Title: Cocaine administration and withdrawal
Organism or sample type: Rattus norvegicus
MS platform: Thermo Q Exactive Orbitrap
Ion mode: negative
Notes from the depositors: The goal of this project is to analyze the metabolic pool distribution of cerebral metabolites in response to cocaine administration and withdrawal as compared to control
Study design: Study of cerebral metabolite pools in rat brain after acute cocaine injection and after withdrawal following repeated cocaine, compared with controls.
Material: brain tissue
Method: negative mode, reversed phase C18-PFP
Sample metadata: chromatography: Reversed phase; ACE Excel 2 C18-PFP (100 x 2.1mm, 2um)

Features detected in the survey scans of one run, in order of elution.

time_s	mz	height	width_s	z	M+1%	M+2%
181	668.9	6.2e3	2	-	-	-
181	471.2	1.6e4	2	1	44	-
181	465.1	1.3e4	2	-	-	-
181	253.2	1.2e4	3	-	-	-
182	888.2	7.2e3	4	-	-	-
182	961.7	7.0e3	3	1	76	-
182	921.3	2.4e4	2	1	41	-
182	713.4	1.1e4	3	1	56	-
182	973.5	7.5e3	1	-	-	-
183	571.2	1.7e4	3	-	-	-
183	827.2	7.3e3	9	1	59	-
183	314.2	7.0e3	2	-	-	-
183	972.6	6.7e3	5	-	-	-
183	507.3	6.5e3	3	-	-	-
183	373.0	2.2e4	2	1	18	-
184	880.2	2.5e4	2	1	36	-
184	283.1	2.3e4	2	1	21	21
184	471.3	1.0e4	3	-	-	-
184	638.9	9.0e3	3	1	54	-
184	585.3	6.6e3	2	1	58	-
184	553.1	6.0e3	1	-	-	-
184	224.1	1.1e4	2	-	-	-
184	348.9	1.0e4	2	-	-	-
184	442.2	6.7e3	2	-	-	-
184	439.3	6.0e3	2	-	-	-
185	558.7	2.6e4	1	1	33	-
185	981.2	2.3e4	3	-	-	-
185	981.9	2.1e4	2	1	35	-
185	944.1	7.5e3	4	-	-	-
186	988.7	1.3e4	3	1	61	-
186	739.9	1.1e4	3	1	20	-
186	472.3	7.4e3	4	-	-	-
186	619.4	4.2e4	3	1	32	13
186	773.8	1.8e4	3	-	-	-
186	739.3	1.6e4	2	-	-	-
186	803.5	1.3e4	4	1	28	-
186	312.1	1.0e4	3	-	-	-
186	677.2	7.6e3	4	1	62	-
186	556.7	7.6e3	1	-	-	-
186	901.9	6.1e3	9	1	60	-
